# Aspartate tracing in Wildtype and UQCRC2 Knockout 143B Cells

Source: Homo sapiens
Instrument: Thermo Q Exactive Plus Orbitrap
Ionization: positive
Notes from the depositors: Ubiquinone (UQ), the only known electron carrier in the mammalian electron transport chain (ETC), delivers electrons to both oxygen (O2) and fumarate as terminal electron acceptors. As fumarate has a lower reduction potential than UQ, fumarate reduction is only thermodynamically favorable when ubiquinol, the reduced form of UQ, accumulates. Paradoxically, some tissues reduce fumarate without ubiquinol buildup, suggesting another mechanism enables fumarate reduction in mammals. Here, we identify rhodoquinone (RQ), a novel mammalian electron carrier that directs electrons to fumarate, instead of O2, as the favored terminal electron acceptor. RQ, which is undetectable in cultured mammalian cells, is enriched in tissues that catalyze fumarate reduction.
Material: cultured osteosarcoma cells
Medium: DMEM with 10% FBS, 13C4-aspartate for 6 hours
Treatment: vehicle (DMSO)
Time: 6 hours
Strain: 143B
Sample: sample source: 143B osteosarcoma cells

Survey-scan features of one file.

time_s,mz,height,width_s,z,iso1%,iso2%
785,160.116,3.7e4,22,-,-,-
785,143.118,3.5e4,13,-,-,-
785,371.339,3.3e4,25,-,-,-
785,169.122,3.3e4,36,-,-,-
785,131.082,2.6e4,20,-,-,-
787,171.156,6.4e4,51,-,-,-
787,214.159,4.0e4,17,-,-,-
787,207.138,3.5e4,26,-,-,-
788,141.983,4.2e4,204,-,-,-
788,176.093,3.9e4,22,-,-,-
790,93.057,4.3e4,13,-,-,-
790,147.117,3.4e4,14,-,-,-
790,211.169,3.2e4,19,-,-,-
791,130.097,1.9e5,22,-,-,-
791,176.116,1.8e5,22,-,-,-
791,386.206,1.0e5,16,-,-,-
791,219.108,9.8e4,25,-,-,-
791,400.243,4.3e4,39,-,-,-
791,163.123,4.2e4,9,-,-,-
791,283.263,3.8e4,7,-,-,-
791,99.044,3.5e4,13,-,-,-
791,227.154,3.3e4,25,-,-,-
791,185.117,3.2e4,23,-,-,-
792,158.092,2.0e5,22,-,-,-
792,197.101,1.5e5,20,-,-,-
792,213.112,4.9e4,316,-,-,-
792,126.128,4.5e4,12,-,-,-
792,151.035,4.0e4,12,-,-,-
792,157.108,3.3e4,23,-,-,-
792,125.060,3.3e4,22,-,-,-
794,116.071,2.0e5,35,-,-,-
794,238.114,7.1e4,26,-,-,-
794,192.102,4.5e4,106,-,-,-
794,111.081,4.0e4,58,-,-,-
794,162.091,3.5e4,12,-,-,-
795,137.087,9.5e4,16,-,-,-
795,137.083,5.8e4,15,-,-,-
795,122.071,5.2e4,165,-,-,-
795,151.086,5.0e4,82,-,-,-
795,139.086,4.2e4,49,-,-,-
795,206.190,3.9e4,44,-,-,-
795,388.253,3.9e4,26,-,-,-
797,175.113,9.0e4,9,-,-,-
797,252.664,8.7e4,13,-,-,-
797,177.123,5.3e4,22,-,-,-
797,304.175,4.2e4,52,-,-,-
797,99.056,4.1e4,16,-,-,-
797,228.123,3.7e4,44,-,-,-
797,295.065,3.5e4,22,-,-,-
797,177.091,3.5e4,61,-,-,-
797,111.117,2.9e4,13,-,-,-
797,140.070,2.7e4,16,-,-,-
798,137.080,8.9e4,26,-,-,-
798,137.081,6.1e4,30,-,-,-
798,227.127,4.5e4,54,-,-,-
798,227.200,3.8e4,39,-,-,-
800,171.101,5.8e4,33,-,-,-
800,74.100,4.0e4,9,-,-,-
800,235.117,3.4e4,16,-,-,-
801,252.163,2.4e5,23,-,-,-
801,282.279,5.6e4,96,-,-,-
801,173.074,4.2e4,13,-,-,-
801,188.107,4.1e4,86,-,-,-
801,91.095,3.2e4,9,-,-,-
801,322.992,3.1e4,14,-,-,-
801,75.102,2.9e4,13,-,-,-
801,123.043,2.9e4,17,-,-,-
803,200.128,3.9e4,111,-,-,-
803,101.071,3.5e4,55,-,-,-
803,282.154,2.9e4,10,-,-,-
803,206.117,2.9e4,10,-,-,-
804,99.092,4.1e4,25,-,-,-
804,181.059,3.6e4,67,-,-,-
804,115.954,3.2e4,68,-,-,-
805,352.305,5.2e4,38,-,-,-
805,364.226,4.2e4,28,-,-,-
805,202.122,4.0e4,44,-,-,-
805,204.007,3.8e4,44,-,-,-
805,225.184,2.9e4,10,-,-,-
807,157.079,2.3e5,17,-,-,-
807,237.185,4.4e4,15,-,-,-
807,173.155,4.4e4,45,-,-,-
807,211.096,4.0e4,6,-,-,-
807,127.098,4.0e4,33,-,-,-
807,204.123,3.9e4,13,-,-,-
808,133.076,7.2e4,41,-,-,-
808,284.294,4.7e4,218,-,-,-
808,325.143,4.5e4,35,-,-,-
808,127.112,4.5e4,19,-,-,-
808,123.117,4.1e4,70,-,-,-
808,150.055,3.1e4,10,-,-,-
810,185.111,1.0e5,9,-,-,-
810,243.185,5.6e4,12,-,-,-
810,257.967,2.5e4,9,-,-,-
811,160.116,3.7e4,52,-,-,-
811,281.247,3.6e4,12,-,-,-
811,219.174,2.9e4,9,-,-,-
811,145.097,2.8e4,7,-,-,-
813,171.157,6.6e4,33,-,-,-
813,137.078,5.6e4,10,-,-,-
813,267.143,4.8e4,22,-,-,-
813,322.992,2.4e4,16,-,-,-
814,221.117,3.9e4,17,-,-,-
814,82.066,3.4e4,35,-,-,-
814,136.087,3.1e4,17,-,-,-
816,189.135,7.4e4,20,-,-,-
816,236.957,6.4e4,64,-,-,-
816,139.086,3.6e4,55,-,-,-
816,612.181,3.4e4,25,-,-,-
816,175.112,2.9e4,15,-,-,-
816,192.175,2.8e4,20,-,-,-
816,134.099,2.6e4,7,-,-,-
817,126.128,3.6e4,36,-,-,-
817,179.106,3.5e4,17,-,-,-
819,114.066,4.3e4,89,-,-,-
819,151.035,3.5e4,23,-,-,-
819,214.253,2.9e4,33,-,-,-
819,122.081,2.9e4,16,-,-,-
820,686.200,3.7e4,42,-,-,-
820,138.102,3.2e4,19,-,-,-
820,137.025,3.1e4,47,-,-,-
820,268.175,2.8e4,15,-,-,-
820,123.060,2.6e4,13,-,-,-
820,164.128,2.5e4,20,-,-,-
821,201.972,8.8e4,102,-,-,-
821,97.040,5.0e4,25,-,-,-
821,220.925,3.8e4,74,-,-,-
821,212.108,3.2e4,15,-,-,-
821,126.066,2.4e4,16,-,-,-
823,260.997,4.5e4,38,-,-,-
823,211.096,3.6e4,16,-,-,-
823,197.117,3.2e4,22,-,-,-
823,187.108,3.1e4,10,-,-,-
823,125.060,2.9e4,12,-,-,-
824,74.095,8.5e4,32,-,-,-
824,141.102,4.6e4,162,-,-,-
824,169.122,3.4e4,25,-,-,-
824,145.097,2.9e4,22,-,-,-
824,207.138,2.9e4,9,-,-,-
824,237.954,2.8e4,6,-,-,-
824,399.249,2.6e4,15,-,-,-
826,166.046,4.5e4,160,-,-,-
826,241.216,3.9e4,33,-,-,-
826,182.154,3.7e4,22,-,-,-
826,79.042,3.2e4,16,-,-,-
826,115.131,3.2e4,20,-,-,-
826,157.097,3.0e4,7,-,-,-
827,252.144,4.1e4,93,-,-,-
827,199.133,3.5e4,19,-,-,-
827,281.247,3.0e4,10,-,-,-
827,214.159,3.0e4,23,-,-,-
827,235.117,2.6e4,12,-,-,-
829,227.164,2.6e4,17,-,-,-
830,176.093,3.9e4,35,-,-,-
830,214.180,3.5e4,28,-,-,-
830,225.185,3.4e4,12,-,-,-
830,342.300,3.2e4,13,-,-,-
830,282.154,2.8e4,13,-,-,-
830,103.087,2.5e4,9,-,-,-
832,283.263,4.2e4,57,-,-,-
832,255.195,3.0e4,15,-,-,-
832,120.972,3.0e4,18,-,-,-
833,159.157,3.2e4,19,-,-,-
835,294.206,3.4e4,23,-,-,-
835,110.097,3.2e4,10,-,-,-
835,208.169,2.6e4,25,-,-,-
836,183.028,3.1e4,23,-,-,-
838,74.095,9.2e4,35,-,-,-
838,74.100,4.3e4,15,-,-,-
839,185.128,3.3e4,12,-,-,-
840,332.041,2.7e4,19,-,-,-
840,196.169,2.6e4,13,-,-,-
842,124.041,1.7e5,39,-,-,-
842,99.092,3.9e4,15,-,-,-
842,185.117,3.8e4,38,-,-,-
842,295.226,3.5e4,28,-,-,-
843,171.101,5.9e4,51,-,-,-
843,274.216,3.7e4,68,-,-,-
843,214.981,3.5e4,36,-,-,-
843,82.066,3.2e4,22,-,-,-
843,131.064,3.1e4,26,-,-,-
843,237.185,3.1e4,23,-,-,-
845,281.247,3.4e4,15,-,-,-
845,143.118,3.3e4,26,-,-,-
845,220.169,3.1e4,23,-,-,-
845,211.133,3.1e4,12,-,-,-
845,225.138,3.0e4,13,-,-,-
845,220.206,2.6e4,13,-,-,-
846,164.115,3.3e4,26,-,-,-
846,111.117,2.9e4,12,-,-,-
846,214.253,2.9e4,19,-,-,-
848,90.055,4.0e4,50,-,-,-
848,429.278,3.6e4,29,-,-,-
848,213.148,3.5e4,29,-,-,-
848,165.102,3.4e4,19,-,-,-
848,210.149,3.3e4,19,-,-,-
848,175.112,3.3e4,13,-,-,-
848,204.123,3.1e4,29,-,-,-
848,206.190,2.6e4,16,-,-,-
849,185.111,1.7e5,15,-,-,-
849,216.157,4.5e4,13,-,-,-
849,174.149,4.3e4,71,-,-,-
849,157.097,3.8e4,15,-,-,-
849,105.954,3.7e4,19,-,-,-
849,182.154,3.2e4,19,-,-,-
849,230.175,2.7e4,12,-,-,-
851,183.095,4.4e4,264,-,-,-
851,201.123,3.9e4,25,-,-,-
851,263.081,3.8e4,19,-,-,-
851,105.034,2.9e4,28,-,-,-
851,342.300,2.7e4,9,-,-,-
852,420.331,3.3e4,42,-,-,-
852,179.106,3.3e4,20,-,-,-
852,247.226,2.6e4,12,-,-,-
854,115.131,4.2e4,39,-,-,-
854,173.156,3.8e4,20,-,-,-
854,127.123,3.3e4,41,-,-,-
854,123.051,3.3e4,29,-,-,-
854,202.122,2.8e4,13,-,-,-
854,134.117,2.7e4,15,-,-,-
854,148.112,2.6e4,12,-,-,-
855,79.042,4.2e4,13,-,-,-
855,227.154,3.6e4,13,-,-,-
855,199.133,3.5e4,19,-,-,-
855,364.226,2.9e4,20,-,-,-
856,418.379,4.0e4,58,-,-,-
856,102.055,3.6e4,22,-,-,-
856,280.263,3.2e4,19,-,-,-
858,171.156,6.7e4,60,-,-,-
858,164.930,3.1e4,12,-,-,-
858,187.108,2.8e4,12,-,-,-
858,219.174,2.7e4,19,-,-,-
858,118.069,2.7e4,10,-,-,-
858,212.108,2.6e4,22,-,-,-
859,140.070,3.7e4,26,-,-,-
859,98.072,3.0e4,12,-,-,-
859,181.086,2.5e4,9,-,-,-
861,207.138,3.6e4,61,-,-,-
861,312.165,3.3e4,16,-,-,-
861,237.185,2.7e4,9,-,-,-
862,269.247,3.9e4,38,-,-,-
862,212.128,3.1e4,23,-,-,-
864,251.185,3.8e4,48,-,-,-
864,270.242,2.7e4,12,-,-,-
864,138.102,2.6e4,12,-,-,-
864,211.169,2.5e4,9,-,-,-
865,125.060,4.2e4,29,-,-,-
865,537.166,3.7e4,39,-,-,-
865,374.324,3.0e4,9,-,-,-
865,244.190,2.8e4,25,-,-,-
867,252.144,3.8e4,19,-,-,-
867,162.091,3.7e4,60,-,-,-
867,226.216,3.5e4,16,-,-,-
867,145.097,3.1e4,28,-,-,-
867,179.143,2.8e4,9,-,-,-
867,167.118,2.7e4,12,-,-,-
868,332.185,3.6e4,16,-,-,-
868,282.279,3.2e4,22,-,-,-
868,175.112,3.0e4,13,-,-,-
868,391.283,2.8e4,25,-,-,-
870,283.263,3.5e4,9,-,-,-
870,92.058,3.5e4,28,-,-,-
870,429.278,3.4e4,18,-,-,-
870,388.253,3.3e4,19,-,-,-
870,164.070,2.6e4,13,-,-,-
871,206.190,3.5e4,12,-,-,-
871,159.157,3.2e4,20,-,-,-
871,173.156,3.1e4,15,-,-,-
871,204.007,2.9e4,34,-,-,-
871,402.320,2.6e4,26,-,-,-
873,89.025,3.3e4,18,-,-,-
873,216.123,3.2e4,19,-,-,-
873,198.001,3.2e4,53,-,-,-
874,214.180,3.9e4,47,-,-,-
874,214.981,2.9e4,23,-,-,-
875,183.028,3.9e4,48,-,-,-
875,165.102,3.0e4,29,-,-,-
875,132.081,2.9e4,29,-,-,-
875,126.066,2.7e4,10,-,-,-
877,178.086,3.5e4,41,-,-,-
878,142.094,3.2e4,10,-,-,-
880,126.128,3.6e4,29,-,-,-
880,311.944,3.4e4,12,-,-,-
880,287.240,3.2e4,16,-,-,-
880,221.153,3.0e4,12,-,-,-
880,388.253,2.9e4,10,-,-,-
881,257.967,3.6e4,47,-,-,-
881,143.118,2.6e4,19,-,-,-
883,127.123,4.4e4,25,-,-,-
883,201.123,3.5e4,67,-,-,-
883,134.100,3.4e4,71,-,-,-
883,115.075,3.1e4,13,-,-,-
884,185.111,1.5e5,7,-,-,-
884,400.243,5.1e4,90,-,-,-
884,222.149,4.6e4,152,-,-,-
884,274.216,4.0e4,12,-,-,-
884,283.263,3.5e4,22,-,-,-
884,198.112,3.2e4,22,-,-,-
886,101.071,3.6e4,18,-,-,-
886,119.040,3.1e4,12,-,-,-
886,364.226,2.9e4,19,-,-,-
886,263.081,2.9e4,9,-,-,-
886,202.122,2.8e4,28,-,-,-
886,122.060,2.5e4,10,-,-,-
886,206.117,2.5e4,12,-,-,-
886,221.931,2.4e4,12,-,-,-
887,238.128,3.0e4,19,-,-,-
887,120.972,3.0e4,10,-,-,-
887,175.112,2.8e4,12,-,-,-
887,213.148,2.6e4,12,-,-,-
889,174.149,4.2e4,42,-,-,-
890,90.080,3.4e4,31,-,-,-
890,235.117,2.9e4,15,-,-,-
891,185.082,3.7e4,152,-,-,-
891,195.102,2.9e4,12,-,-,-
891,832.237,2.8e4,19,-,-,-
891,302.931,2.4e4,13,-,-,-
893,160.116,3.5e4,53,-,-,-
893,169.122,3.5e4,41,-,-,-
893,211.096,3.4e4,18,-,-,-
893,281.247,3.3e4,32,-,-,-
893,211.169,3.1e4,29,-,-,-
893,187.107,3.0e4,15,-,-,-
893,444.404,3.0e4,26,-,-,-
894,124.041,1.6e5,13,-,-,-
894,171.101,5.7e4,42,-,-,-
894,188.107,4.6e4,19,-,-,-
894,137.025,3.1e4,26,-,-,-
896,98.060,3.5e4,31,-,-,-
899,243.185,1.6e5,10,-,-,-
899,280.096,3.1e4,23,-,-,-
899,115.076,2.9e4,13,-,-,-
899,220.206,2.7e4,16,-,-,-
899,89.025,2.7e4,10,-,-,-
900,211.133,3.0e4,23,-,-,-
902,90.018,5.2e4,117,-,-,-
902,152.118,2.7e4,10,-,-,-
902,126.066,2.7e4,19,-,-,-
903,212.149,3.3e4,32,-,-,-
903,312.165,2.8e4,10,-,-,-
903,287.241,2.8e4,9,-,-,-
903,335.279,2.7e4,15,-,-,-
903,332.185,2.7e4,23,-,-,-
905,255.195,3.9e4,23,-,-,-
905,169.122,3.8e4,13,-,-,-
905,123.051,3.4e4,26,-,-,-
905,371.290,2.9e4,18,-,-,-
906,115.954,4.0e4,55,-,-,-
906,99.092,4.0e4,55,-,-,-
906,103.087,3.0e4,19,-,-,-
906,269.247,2.8e4,9,-,-,-
906,173.954,2.5e4,25,-,-,-
908,99.056,3.7e4,66,-,-,-
908,79.042,3.4e4,29,-,-,-
908,283.190,2.8e4,26,-,-,-
908,131.082,2.6e4,12,-,-,-
908,220.925,2.6e4,16,-,-,-
909,265.216,3.4e4,10,-,-,-
909,157.097,3.3e4,19,-,-,-
909,364.226,2.9e4,13,-,-,-
909,102.055,2.9e4,22,-,-,-
909,227.154,2.5e4,20,-,-,-
910,264.195,2.9e4,16,-,-,-
912,123.117,4.1e4,60,-,-,-
912,352.305,4.0e4,133,-,-,-
912,227.200,3.8e4,104,-,-,-
912,238.167,3.2e4,22,-,-,-
913,429.278,3.6e4,45,-,-,-
913,288.195,3.4e4,28,-,-,-
913,282.279,3.2e4,25,-,-,-
913,252.144,3.0e4,28,-,-,-
915,304.175,4.0e4,89,-,-,-
915,228.123,3.5e4,22,-,-,-
915,145.097,3.3e4,23,-,-,-
915,203.993,3.1e4,16,-,-,-
915,288.955,2.6e4,12,-,-,-
915,262.201,2.5e4,15,-,-,-
915,131.064,2.4e4,17,-,-,-
916,251.185,3.7e4,51,-,-,-
916,140.070,3.6e4,69,-,-,-
916,126.128,3.6e4,41,-,-,-
916,181.086,3.3e4,22,-,-,-
916,316.284,3.1e4,51,-,-,-
916,227.164,2.9e4,22,-,-,-
918,124.041,1.8e5,36,-,-,-
918,237.185,4.4e4,12,-,-,-
918,282.154,3.6e4,82,-,-,-
918,220.925,3.4e4,12,-,-,-
919,171.101,6.3e4,16,-,-,-
919,832.237,3.3e4,12,-,-,-
919,159.157,2.6e4,10,-,-,-
919,79.042,2.5e4,9,-,-,-
921,211.169,2.9e4,18,-,-,-
922,212.086,7.7e4,35,-,-,-
922,185.128,3.2e4,12,-,-,-
922,98.060,3.1e4,18,-,-,-
922,257.153,2.6e4,15,-,-,-
924,148.060,3.7e4,32,-,-,-
924,127.123,2.8e4,18,-,-,-
925,344.227,3.7e4,58,-,-,-
